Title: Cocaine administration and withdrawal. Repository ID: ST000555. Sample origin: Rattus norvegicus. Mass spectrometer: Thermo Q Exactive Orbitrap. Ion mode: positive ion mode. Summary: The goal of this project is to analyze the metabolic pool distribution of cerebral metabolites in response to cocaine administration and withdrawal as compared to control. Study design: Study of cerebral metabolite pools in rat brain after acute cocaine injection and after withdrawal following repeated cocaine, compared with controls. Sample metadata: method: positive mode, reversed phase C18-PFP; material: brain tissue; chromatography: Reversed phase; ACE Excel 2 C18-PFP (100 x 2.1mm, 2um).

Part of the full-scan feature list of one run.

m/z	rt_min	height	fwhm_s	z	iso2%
378.2	1.62	3.9e4	7	-	-
309.7	1.62	3.2e4	2	-	-
221.1	1.63	6.1e4	2	-	-
654.9	1.63	3.1e4	3	-	-
153.1	1.64	7.4e4	13	-	-
239.2	1.64	7.2e4	2	-	-
96.1	1.65	9.1e4	5	-	-
253.2	1.65	7.5e4	2	1	-
234.1	1.65	5.4e4	2	-	-
455.2	1.65	3.3e4	4	-	-
427.3	1.65	3.1e4	3	-	-
227.9	1.66	9.0e4	2	-	-
264.1	1.66	7.5e4	4	-	-
161.3	1.66	4.0e4	11	-	-
454.3	1.66	3.4e4	1	-	-
339.2	1.66	3.2e4	2	-	-
168.2	1.66	8.4e4	3	-	-
311.2	1.66	3.6e4	2	-	-
144.3	1.67	6.7e4	2	-	-
214.2	1.67	3.3e4	4	-	-
319.3	1.68	8.0e4	7	1	-
298.1	1.68	6.5e4	2	-	-
293.1	1.68	4.8e4	2	-	-
411.9	1.70	8.4e4	2	-	-
117.3	1.70	4.5e4	3	-	-
373.2	1.70	4.0e4	3	-	-
179.1	1.70	9.4e4	2	-	-
224.1	1.70	4.1e4	5	-	-
259.1	1.71	8.2e4	2	1	-
346.1	1.71	5.9e4	10	-	-
283.1	1.71	4.1e4	3	-	-
423.1	1.72	4.4e4	2	1	-
404.2	1.72	4.0e4	2	-	-
366.1	1.72	1.5e5	2	1	13
217.1	1.72	1.1e5	3	-	-
413.2	1.72	7.0e4	3	-	-
311.2	1.72	3.5e4	2	-	-
100.2	1.73	6.5e4	3	-	-
95.8	1.73	4.3e4	4	-	-
414.1	1.73	4.1e4	2	1	-
241.3	1.73	4.0e4	4	-	-
150.1	1.74	1.1e5	2	-	-
220.0	1.74	6.4e4	2	-	-
353.2	1.74	4.3e4	2	-	-
115.2	1.74	3.3e4	18	-	-
243.2	1.74	1.3e5	2	1	-
505.7	1.74	7.5e4	2	-	-
485.4	1.74	4.7e4	2	1	-
416.0	1.75	4.6e4	2	-	-
192.2	1.75	4.0e4	3	-	-
283.0	1.77	1.5e5	2	1	15
301.0	1.77	1.0e5	2	1	-
384.7	1.77	4.0e4	2	1	-
216.1	1.78	9.4e4	2	-	-
89.4	1.78	4.5e4	3	-	-
119.2	1.79	7.0e4	21	-	-
305.6	1.79	5.8e4	3	-	-
204.1	1.79	4.3e4	6	-	-
202.1	1.79	4.2e4	20	-	-
201.1	1.79	6.5e4	3	-	-
184.2	1.79	4.2e4	6	-	-
379.3	1.79	3.3e4	4	-	-
195.1	1.80	1.0e5	9	-	-
186.1	1.80	8.2e4	20	-	-
228.2	1.80	3.1e4	2	-	-
167.1	1.81	1.0e5	2	-	-
650.9	1.81	4.5e4	2	-	-
290.1	1.81	1.1e5	2	1	-
187.0	1.82	3.6e4	19	-	-
458.0	1.82	3.5e4	5	-	-
237.2	1.82	3.4e4	2	-	-
257.1	1.84	9.5e4	2	-	-
279.2	1.84	8.7e4	4	-	-
185.2	1.84	6.7e4	15	-	-
385.0	1.84	6.6e4	2	-	-
505.8	1.84	3.2e4	2	-	-
251.2	1.85	1.3e5	2	1	-
239.1	1.85	6.6e4	2	-	-
544.1	1.85	3.2e4	2	-	-
218.2	1.86	7.9e4	2	-	-
586.6	1.86	4.7e4	3	-	-
377.2	1.86	3.9e4	2	-	-
532.7	1.86	3.6e4	2	-	-
317.9	1.86	8.8e4	2	-	-
305.0	1.86	4.8e4	2	1	-
304.3	1.86	4.5e4	2	-	-
127.2	1.86	4.5e4	21	-	-
291.0	1.86	4.0e4	2	-	-
319.0	1.86	3.6e4	2	-	-
172.3	1.87	1.3e5	2	-	-
128.3	1.87	1.3e5	2	-	-
171.1	1.87	3.9e4	39	-	-
243.3	1.88	6.1e4	2	-	-
259.2	1.88	3.8e4	2	-	-
406.7	1.88	3.8e4	3	-	-
310.0	1.89	9.2e4	3	-	-
345.3	1.89	6.8e4	3	-	-
336.4	1.89	6.4e4	2	-	-
188.1	1.89	5.4e4	3	-	-
300.1	1.89	3.5e4	4	-	-
240.3	1.89	3.2e4	3	-	-
277.1	1.89	1.1e5	2	-	-
362.0	1.89	8.9e4	2	-	-
296.9	1.89	7.1e4	3	-	-
283.0	1.89	6.0e4	2	-	-
713.8	1.89	6.0e4	2	1	-
254.7	1.89	5.7e4	2	-	-
812.3	1.89	4.6e4	2	1	-
442.8	1.90	6.9e4	2	1	-
226.1	1.90	6.3e4	2	-	-
309.4	1.90	5.5e4	3	-	-
225.2	1.90	1.3e5	2	-	-
246.2	1.90	5.5e4	2	-	-
251.2	1.90	5.4e4	4	-	-
299.1	1.90	3.6e4	2	-	-
311.2	1.90	3.3e4	4	-	-
281.2	1.91	3.6e4	2	-	-
404.2	1.92	6.4e4	4	1	-
301.3	1.92	3.6e4	4	-	-
216.2	1.92	3.4e4	2	-	-
203.1	1.93	8.5e4	2	-	-
148.1	1.93	4.6e4	19	-	-
653.7	1.93	3.4e4	3	-	-
352.1	1.94	5.3e4	8	-	-
436.1	1.94	4.7e4	2	1	-
606.9	1.94	4.7e4	3	1	-
160.2	1.94	3.5e4	2	-	-
654.6	1.94	3.3e4	2	1	-
455.6	1.94	1.5e5	2	-	-
418.2	1.94	8.7e4	2	1	-
364.6	1.94	4.7e4	2	-	-
428.7	1.94	4.0e4	2	-	-
257.1	1.95	1.2e5	2	-	-
478.8	1.95	7.6e4	2	-	-
385.1	1.95	5.0e4	3	-	-
551.0	1.96	9.9e4	2	1	-
536.2	1.96	4.4e4	3	-	-
542.3	1.97	3.5e4	2	1	-
195.2	1.98	1.2e5	4	-	-
402.4	1.98	3.7e4	3	-	-
233.2	1.98	3.2e4	4	-	-
537.0	1.98	3.2e4	2	1	29
212.1	1.98	1.0e5	4	-	-
269.1	1.98	9.8e4	2	1	-
223.1	1.98	9.3e4	2	-	-
343.1	1.98	7.1e4	2	-	-
209.3	1.99	1.1e5	13	-	-
189.1	1.99	1.1e5	2	-	-
298.1	1.99	6.1e4	3	-	-
219.2	2.00	5.5e4	2	-	-
263.9	2.00	4.3e4	2	-	-
133.2	2.00	1.2e5	4	-	-
150.1	2.00	9.8e4	2	-	-
246.1	2.00	6.1e4	2	-	-
234.1	2.00	4.5e4	2	-	-
231.2	2.01	3.8e4	2	-	-
170.2	2.01	3.7e4	20	-	-
290.1	2.02	4.0e4	2	-	-
434.3	2.02	3.9e4	3	-	-
594.0	2.02	9.0e4	2	1	25
260.1	2.02	3.5e4	3	-	-
242.2	2.03	7.6e4	2	-	-
492.1	2.03	6.7e4	2	1	-
336.8	2.03	4.6e4	3	-	-
319.1	2.03	4.2e4	2	-	-
260.2	2.03	3.8e4	3	-	-
361.3	2.03	3.5e4	3	-	-
602.4	2.04	1.3e5	2	1	-
451.6	2.04	6.8e4	3	-	-
437.7	2.04	5.5e4	2	-	-
601.6	2.04	5.3e4	2	-	-
350.9	2.04	4.5e4	2	-	-
766.4	2.04	3.6e4	2	-	-
320.1	2.04	3.4e4	3	-	-
280.1	2.04	3.2e4	2	-	-
96.0	2.04	1.0e5	3	-	-
382.0	2.04	9.3e4	2	-	-
740.7	2.05	7.2e4	2	-	-
576.8	2.05	6.9e4	2	-	-
520.0	2.05	4.6e4	2	-	-
473.3	2.06	1.3e5	2	1	-
380.2	2.06	6.4e4	2	-	-
379.0	2.06	5.3e4	2	-	-
474.9	2.06	5.2e4	2	1	-
631.3	2.06	4.0e4	3	-	-
184.1	2.06	3.8e4	6	-	-
731.6	2.06	3.2e4	2	-	-
630.8	2.06	6.6e4	2	-	-
446.9	2.06	6.4e4	2	-	-
373.5	2.06	5.6e4	2	-	-
714.1	2.06	4.6e4	2	-	-
489.0	2.06	4.4e4	2	-	-
767.9	2.06	4.3e4	2	-	-
427.9	2.06	3.7e4	3	-	-
342.0	2.07	1.2e5	2	1	-
386.1	2.07	8.4e4	2	-	-
257.1	2.07	7.9e4	2	-	-
203.1	2.07	5.9e4	3	-	-
512.2	2.07	5.0e4	1	1	-
578.2	2.08	5.3e4	2	-	-
545.7	2.08	4.6e4	3	-	-
201.1	2.08	4.5e4	4	-	-
381.2	2.08	3.8e4	5	-	-
232.2	2.08	9.5e4	2	-	-
629.2	2.08	4.3e4	2	-	-
579.1	2.08	4.0e4	2	-	-
264.0	2.08	3.3e4	2	-	-
420.0	2.09	1.2e5	2	1	-
229.0	2.09	1.1e5	2	-	-
210.1	2.09	9.4e4	2	-	-
212.1	2.09	9.3e4	2	-	-
233.2	2.09	4.8e4	2	-	-
231.2	2.09	4.7e4	2	-	-
666.1	2.09	4.6e4	2	-	-
628.8	2.09	4.6e4	2	-	-
213.1	2.09	4.5e4	3	-	-
230.1	2.09	3.8e4	3	-	-
598.1	2.09	3.6e4	2	1	-
211.1	2.09	3.4e4	4	-	-
419.1	2.10	1.3e5	2	-	-
551.0	2.10	7.0e4	2	1	-
315.2	2.10	3.5e4	3	-	-
351.3	2.10	3.4e4	4	-	-
429.2	2.10	3.2e4	4	-	-
657.5	2.11	9.5e4	2	1	-
329.4	2.11	4.9e4	2	-	-
746.7	2.11	4.9e4	2	-	-
457.7	2.11	4.8e4	2	-	-
261.2	2.12	5.0e4	2	-	-
368.1	2.12	1.1e5	2	1	-
239.2	2.12	4.1e4	8	-	-
509.7	2.12	3.1e4	4	-	-
645.7	2.13	7.9e4	2	1	-
484.6	2.13	4.4e4	3	1	-
375.7	2.14	1.5e5	2	-	-
403.2	2.14	1.4e5	2	1	-
295.1	2.14	7.6e4	2	1	-
374.4	2.14	3.6e4	3	-	-
553.2	2.14	3.5e4	2	1	-
357.9	2.15	1.4e5	2	1	-
306.1	2.16	4.7e4	2	-	-
393.2	2.16	4.4e4	2	1	-
367.5	2.16	6.5e4	1	-	-
252.3	2.17	4.0e4	3	-	-
258.6	2.18	5.8e4	2	-	-
268.1	2.18	3.1e4	2	-	-
360.1	2.18	4.4e4	2	-	-
117.2	2.18	3.7e4	10	-	-
256.1	2.19	1.2e5	6	-	-
272.1	2.20	3.2e4	2	-	-
96.0	2.20	9.9e4	9	-	-
280.2	2.20	5.6e4	3	-	-
224.2	2.20	4.2e4	15	-	-
323.2	2.21	3.7e4	3	-	-
404.3	2.22	9.9e4	2	-	-
340.2	2.22	3.2e4	3	-	-
192.2	2.22	8.8e4	2	-	-
193.2	2.22	6.1e4	2	-	-
436.0	2.22	3.2e4	2	-	-
413.1	2.23	1.4e5	2	-	-
399.9	2.23	1.1e5	2	1	14
194.2	2.23	5.7e4	3	-	-
412.6	2.23	1.0e5	3	-	-
208.2	2.23	8.7e4	3	-	-
354.1	2.23	6.4e4	2	-	-
293.8	2.23	3.9e4	2	-	-
348.9	2.24	1.1e5	2	1	-
281.2	2.24	9.3e4	2	-	-
335.8	2.24	7.2e4	2	-	-
321.5	2.24	5.2e4	2	-	-
869.9	2.24	5.1e4	2	1	-
706.8	2.24	4.6e4	3	-	-
707.6	2.24	4.4e4	2	1	-
318.0	2.24	4.1e4	2	-	-
443.1	2.24	4.1e4	2	-	-
918.5	2.24	3.5e4	3	-	-
288.2	2.25	1.1e5	2	-	-
321.8	2.25	4.2e4	3	-	-
426.9	2.25	4.2e4	2	1	-
289.2	2.25	4.1e4	3	-	-
471.8	2.25	6.7e4	2	1	-
348.3	2.25	3.2e4	4	-	-
164.1	2.26	4.4e4	15	-	-
259.3	2.27	5.6e4	3	-	-
684.0	2.27	3.2e4	2	-	-
457.4	2.27	6.0e4	1	-	-
456.5	2.27	5.3e4	2	-	-
162.1	2.28	6.7e4	19	-	-
359.4	2.28	4.6e4	4	1	-
431.1	2.29	9.5e4	2	-	-
646.0	2.29	8.1e4	2	-	-
295.1	2.29	5.2e4	2	-	-
487.6	2.29	3.9e4	2	-	-
697.1	2.29	1.0e5	2	1	-
441.9	2.29	3.1e4	3	-	-
370.6	2.30	3.1e4	4	-	-
465.4	2.31	6.3e4	4	1	-
229.2	2.31	7.1e4	2	-	-
337.1	2.31	3.7e4	5	-	-
519.9	2.31	3.5e4	1	-	-
764.5	2.32	6.9e4	2	1	-
324.2	2.32	5.6e4	2	-	-
482.4	2.32	3.5e4	3	1	-
448.1	2.33	4.2e4	4	-	-
565.7	2.34	4.1e4	2	-	-
95.6	2.34	6.2e4	6	-	-
292.4	2.34	3.6e4	2	-	-
296.2	2.34	3.3e4	2	-	-
179.2	2.34	3.1e4	11	-	-
221.2	2.35	1.3e5	7	-	-
300.4	2.35	9.9e4	2	-	-
222.2	2.35	6.7e4	7	-	-
252.3	2.35	3.3e4	3	-	-
507.9	2.36	4.4e4	3	-	-
206.1	2.36	7.4e4	2	-	-
249.2	2.36	7.3e4	12	-	-
281.3	2.36	6.0e4	3	-	-
507.6	2.36	3.7e4	3	-	-
572.0	2.36	3.2e4	2	-	-
225.9	2.37	1.1e5	2	-	-
194.2	2.37	9.6e4	2	-	-
274.0	2.37	6.9e4	2	-	-
460.2	2.37	4.6e4	3	1	-
148.2	2.37	4.2e4	19	-	-
225.2	2.37	4.1e4	3	-	-
328.1	2.37	3.5e4	2	-	-
306.3	2.38	9.0e4	2	-	-
297.2	2.38	3.7e4	2	-	-
243.0	2.38	3.5e4	2	-	-
295.1	2.38	8.9e4	2	-	-
176.1	2.38	5.0e4	2	-	-
137.2	2.39	4.3e4	6	-	-
310.2	2.40	3.2e4	2	-	-
144.3	2.40	4.8e4	7	-	-
440.9	2.41	9.3e4	2	1	-
216.1	2.41	6.5e4	12	-	-
813.5	2.41	5.9e4	3	-	-
241.2	2.41	5.3e4	4	-	-
631.1	2.41	5.1e4	4	1	-
653.8	2.41	5.1e4	2	-	-
975.8	2.41	4.9e4	2	1	-
697.4	2.41	4.5e4	3	-	-
654.5	2.41	4.1e4	2	-	-
610.3	2.41	4.1e4	3	1	-
231.2	2.41	3.6e4	2	-	-
435.0	2.41	3.3e4	2	-	-
292.2	2.42	4.5e4	3	-	-
956.2	2.42	4.0e4	3	-	-
248.1	2.42	3.9e4	4	-	-
703.7	2.43	5.6e4	2	1	-
563.4	2.43	3.8e4	2	-	-
814.3	2.43	3.5e4	2	-	-
199.1	2.44	8.9e4	15	-	-
87.2	2.44	6.1e4	17	-	-
686.2	2.44	4.3e4	2	-	-
704.2	2.44	4.1e4	4	-	-
523.0	2.44	4.1e4	2	-	-
626.0	2.45	1.4e5	2	1	15
395.5	2.45	7.5e4	3	-	-
526.9	2.45	7.4e4	3	1	-
627.6	2.45	4.6e4	2	-	-
413.0	2.46	1.0e5	2	1	-
262.2	2.46	8.0e4	2	1	-
976.3	2.46	6.3e4	2	1	-
693.9	2.46	3.8e4	2	-	-
697.6	2.46	3.7e4	2	-	-
254.0	2.47	7.5e4	2	1	-
375.2	2.47	4.8e4	2	-	-
174.2	2.47	4.0e4	19	-	-
237.1	2.47	1.5e5	2	1	-
91.2	2.47	5.5e4	155	-	-
596.1	2.48	1.2e5	2	1	-
160.2	2.48	1.1e5	2	-	-
207.2	2.48	9.1e4	4	-	-
813.3	2.48	7.3e4	2	-	-
670.3	2.48	6.8e4	3	-	-
482.7	2.48	5.6e4	4	-	-
177.0	2.48	3.6e4	12	-	-
314.1	2.48	9.5e4	2	-	-
794.6	2.48	9.3e4	3	1	-
642.8	2.48	6.3e4	2	-	-
477.3	2.48	5.1e4	2	-	-
503.1	2.48	5.1e4	3	-	-
161.2	2.48	3.8e4	8	-	-
436.4	2.48	3.8e4	3	-	-
228.2	2.49	4.7e4	19	-	-
482.4	2.49	4.0e4	5	-	-
330.2	2.49	3.2e4	8	-	-
761.4	2.50	1.1e5	2	1	-
354.1	2.50	4.2e4	2	-	-
457.4	2.50	8.5e4	3	1	24
218.1	2.50	5.3e4	4	-	-
425.9	2.50	5.2e4	2	-	-
117.3	2.51	4.4e4	21	-	-
307.2	2.51	4.0e4	3	-	-
438.2	2.51	3.7e4	3	-	-
652.9	2.52	5.1e4	3	-	-
460.1	2.52	3.4e4	3	-	-
105.1	2.52	3.3e4	30	-	-
488.5	2.52	3.1e4	6	-	-
